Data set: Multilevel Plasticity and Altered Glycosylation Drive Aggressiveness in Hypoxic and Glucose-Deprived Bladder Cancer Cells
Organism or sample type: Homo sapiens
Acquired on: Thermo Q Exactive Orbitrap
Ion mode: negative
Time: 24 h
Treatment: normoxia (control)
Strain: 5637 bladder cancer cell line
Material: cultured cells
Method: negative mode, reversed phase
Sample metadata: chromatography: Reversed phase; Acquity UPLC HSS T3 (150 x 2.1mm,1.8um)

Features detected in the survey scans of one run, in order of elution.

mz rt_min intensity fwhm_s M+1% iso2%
115.9198 11.02 6.0e6 49 1 21
245.9847 11.02 3.3e6 80 4 -
158.9749 11.02 3.0e6 20 4 2
142.9232 11.02 8.7e5 12 - -
144.9911 11.08 3.7e6 38 - -
82.9530 11.12 9.9e5 64 - -
139.0063 11.15 1.7e6 32 - -
281.2494 11.17 1.1e7 7 20 2
144.9911 11.23 4.2e6 10 - -
146.0101 11.25 1.9e7 12 - -
118.0038 11.25 3.4e6 33 - -
134.8939 11.34 1.5e7 5 - -
141.9231 11.34 9.6e6 31 - -
161.9131 11.34 2.2e6 22 - -
135.8940 11.34 1.7e6 21 - -
821.5694 11.49 7.6e5 67 47 14
144.9911 11.52 4.6e6 16 - -
139.0063 11.56 2.9e6 22 - -
105.9595 11.56 2.0e6 63 - -
393.2790 11.56 1.9e6 5 21 29
135.9702 11.56 1.9e6 61 3 5
403.3076 11.56 1.3e6 7 25 -
126.9281 11.56 1.1e6 30 - -
146.0101 11.58 4.0e7 14 - -
178.8801 11.58 3.3e6 78 - -
311.1696 11.60 1.1e7 21 19 5
180.8785 11.60 1.3e6 62 - -
144.9911 11.62 5.2e6 52 - -
185.0214 11.62 1.6e6 42 7 3
185.9817 11.62 9.6e5 25 - -
146.0100 11.65 6.0e7 5 6 -
141.9231 11.65 2.1e7 27 1 3
118.0149 11.65 2.0e7 29 5 -
248.9737 11.65 2.0e7 29 2 -
125.9280 11.65 1.1e7 39 1 3
118.0039 11.65 9.4e6 22 5 -
94.0036 11.65 4.1e6 34 3 -
109.9986 11.65 3.7e6 46 4 -
162.0052 11.65 3.4e6 26 8 -
121.9987 11.65 2.5e6 27 5 -
109.0034 11.65 2.4e6 36 6 14
142.9232 11.65 2.3e6 29 7 -
99.9248 11.65 2.0e6 33 - -
93.0084 11.65 1.5e6 38 5 10
149.9938 11.65 1.4e6 25 7 -
157.9181 11.65 1.4e6 33 - -
126.9281 11.65 1.3e6 16 8 -
139.9286 11.65 1.0e6 23 - -
109.9330 11.65 9.6e5 27 - -
137.0097 11.65 8.8e5 49 - -
90.0087 11.65 7.0e5 33 - -
309.1750 11.67 6.6e6 8 16 -
116.9276 11.67 3.6e6 5 - -
139.0063 11.67 3.2e6 5 4 4
153.9915 11.67 2.8e6 27 5 -
147.0071 11.67 1.1e6 21 - -
286.9768 11.67 8.9e5 16 10 -
169.0151 11.67 8.8e5 17 - -
170.0216 11.67 8.1e5 14 - -
227.0828 11.67 7.7e5 16 - -
218.9654 11.78 7.2e5 19 - -
158.9749 11.82 2.7e6 146 - -
297.1538 11.82 6.9e5 26 - -
265.1486 11.90 5.3e6 23 13 4
143.9008 11.90 3.7e6 16 - -
353.2014 11.93 1.7e6 13 19 -
325.1852 11.95 1.7e7 17 20 5
293.1801 11.95 8.5e6 14 16 4
182.9883 11.97 5.5e6 59 - -
397.2277 12.06 8.5e5 14 22 -
228.9944 12.19 1.1e6 223 - -
146.0101 12.28 1.1e7 21 - -
118.0038 12.28 1.9e6 9 - -
339.2008 12.32 1.6e7 17 21 4
283.2650 12.34 2.3e7 7 20 2
116.9276 12.34 8.7e6 43 - -
337.2066 12.34 2.3e6 14 16 -
156.9629 12.34 1.5e6 266 - -
172.0391 12.34 8.7e5 22 - -
368.2430 12.34 6.6e5 9 25 -
136.8910 12.36 3.3e6 9 - -
79.9562 12.41 5.6e6 21 - -
175.8732 12.41 4.6e6 17 - -
141.9231 12.47 5.5e6 8 - -
125.9280 12.47 3.4e6 74 - -
158.9112 12.47 1.6e6 46 - -
144.9911 12.49 5.3e6 8 - -
118.0039 12.49 1.9e6 47 - -
309.2809 12.49 1.5e6 13 20 -
599.5027 12.56 1.5e6 18 38 8
381.2329 12.56 8.0e5 16 - -
134.8939 12.58 6.4e6 8 - -
144.9911 12.58 5.2e6 8 - -
135.9444 12.65 4.1e6 10 - -
321.2115 12.65 6.9e5 16 19 -
146.0101 12.69 1.0e7 18 - -
79.9562 12.73 8.7e6 24 - -
509.2900 12.73 1.4e6 25 23 5
485.2841 12.73 1.2e6 31 33 7
182.9884 12.78 5.4e6 170 - -
